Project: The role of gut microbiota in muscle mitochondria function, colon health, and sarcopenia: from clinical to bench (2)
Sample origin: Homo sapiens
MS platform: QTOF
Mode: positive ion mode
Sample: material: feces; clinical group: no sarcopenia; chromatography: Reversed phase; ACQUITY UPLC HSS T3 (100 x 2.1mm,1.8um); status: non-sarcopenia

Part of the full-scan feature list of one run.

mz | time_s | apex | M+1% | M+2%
959.960 | 13 | 2.5e2 | - | -
158.963 | 19 | 2.6e2 | - | -
959.960 | 27 | 2.8e2 | - | -
158.964 | 32 | 3.9e2 | - | -
442.957 | 41 | 1.0e3 | - | -
120.966 | 41 | 7.3e2 | - | -
212.842 | 41 | 5.5e2 | - | -
616.916 | 41 | 3.9e2 | - | -
540.934 | 41 | 1.1e3 | - | -
223.025 | 41 | 9.5e2 | - | -
202.968 | 41 | 7.8e2 | - | -
319.894 | 41 | 6.5e2 | - | -
292.876 | 41 | 6.2e2 | - | -
542.932 | 41 | 4.7e2 | - | -
141.913 | 41 | 3.6e2 | - | -
562.927 | 42 | 8.9e2 | - | -
237.891 | 42 | 7.8e2 | - | -
400.921 | 42 | 6.6e2 | - | -
638.909 | 42 | 6.6e2 | - | -
464.951 | 42 | 5.3e2 | - | -
597.852 | 42 | 4.7e2 | - | -
720.912 | 42 | 4.0e2 | - | -
515.848 | 42 | 3.8e2 | - | -
692.851 | 42 | 1.0e3 | - | -
220.941 | 42 | 9.3e2 | - | -
654.884 | 42 | 7.4e2 | - | -
660.903 | 42 | 6.8e2 | - | -
774.854 | 42 | 5.7e2 | - | -
613.824 | 42 | 5.3e2 | - | -
736.886 | 42 | 5.2e2 | - | -
758.881 | 42 | 5.1e2 | - | -
694.849 | 42 | 4.4e2 | - | -
834.863 | 42 | 3.1e2 | - | -
572.881 | 43 | 1.1e3 | - | -
430.870 | 43 | 9.5e2 | - | -
530.845 | 43 | 7.1e2 | - | -
628.822 | 43 | 5.6e2 | - | -
752.860 | 43 | 5.1e2 | - | -
574.880 | 43 | 4.8e2 | - | -
670.859 | 43 | 4.2e2 | - | -
476.904 | 43 | 6.5e2 | - | -
379.929 | 43 | 4.4e2 | - | -
165.967 | 44 | 6.0e2 | - | -
250.095 | 45 | 1.1e3 | - | -
252.014 | 45 | 4.2e2 | - | -
261.928 | 45 | 3.9e2 | - | -
226.867 | 45 | 3.0e2 | - | -
186.053 | 46 | 9.6e2 | - | -
197.990 | 46 | 8.1e2 | - | -
187.113 | 46 | 7.5e2 | - | -
140.995 | 46 | 5.8e2 | - | -
184.073 | 46 | 6.0e2 | - | -
207.207 | 47 | 6.2e2 | - | -
116.107 | 48 | 1.0e3 | - | -
268.231 | 48 | 8.8e2 | - | -
276.265 | 48 | 6.0e2 | - | -
263.233 | 49 | 1.1e3 | - | -
198.089 | 49 | 1.0e3 | - | -
294.233 | 49 | 4.2e2 | - | -
141.066 | 50 | 7.5e2 | - | -
267.157 | 50 | 6.6e2 | - | -
84.081 | 50 | 5.8e2 | - | -
123.055 | 50 | 5.6e2 | - | -
117.022 | 52 | 3.8e2 | - | -
90.507 | 53 | 1.1e3 | - | -
303.023 | 53 | 8.2e2 | - | -
74.983 | 53 | 7.9e2 | - | -
122.003 | 53 | 5.0e2 | - | -
82.997 | 53 | 9.6e2 | - | -
243.016 | 53 | 9.0e2 | - | -
412.992 | 53 | 8.2e2 | - | -
334.978 | 53 | 8.2e2 | - | -
180.980 | 53 | 7.5e2 | - | -
274.967 | 53 | 7.2e2 | - | -
122.500 | 53 | 6.9e2 | - | -
278.954 | 53 | 6.0e2 | - | -
240.987 | 53 | 5.8e2 | - | -
256.964 | 53 | 5.7e2 | - | -
83.493 | 53 | 5.5e2 | - | -
401.002 | 53 | 5.1e2 | - | -
214.981 | 53 | 4.0e2 | - | -
73.975 | 53 | 3.3e2 | - | -
333.017 | 54 | 9.9e2 | - | -
81.991 | 54 | 6.2e2 | - | -
74.479 | 54 | 6.1e2 | - | -
130.513 | 54 | 4.3e2 | - | -
292.995 | 54 | 2.7e2 | - | -
171.149 | 55 | 9.8e2 | - | -
194.962 | 55 | 8.4e2 | - | -
104.993 | 55 | 4.5e2 | - | -
98.497 | 55 | 6.4e2 | - | -
51.477 | 56 | 6.6e2 | - | -
122.054 | 56 | 4.8e2 | - | -
196.957 | 56 | 3.6e2 | - | -
182.081 | 56 | 3.4e2 | - | -
148.061 | 56 | 2.8e2 | - | -
242.000 | 56 | 8.2e2 | - | -
138.000 | 56 | 7.8e2 | - | -
351.975 | 56 | 5.9e2 | - | -
137.504 | 56 | 5.5e2 | - | -
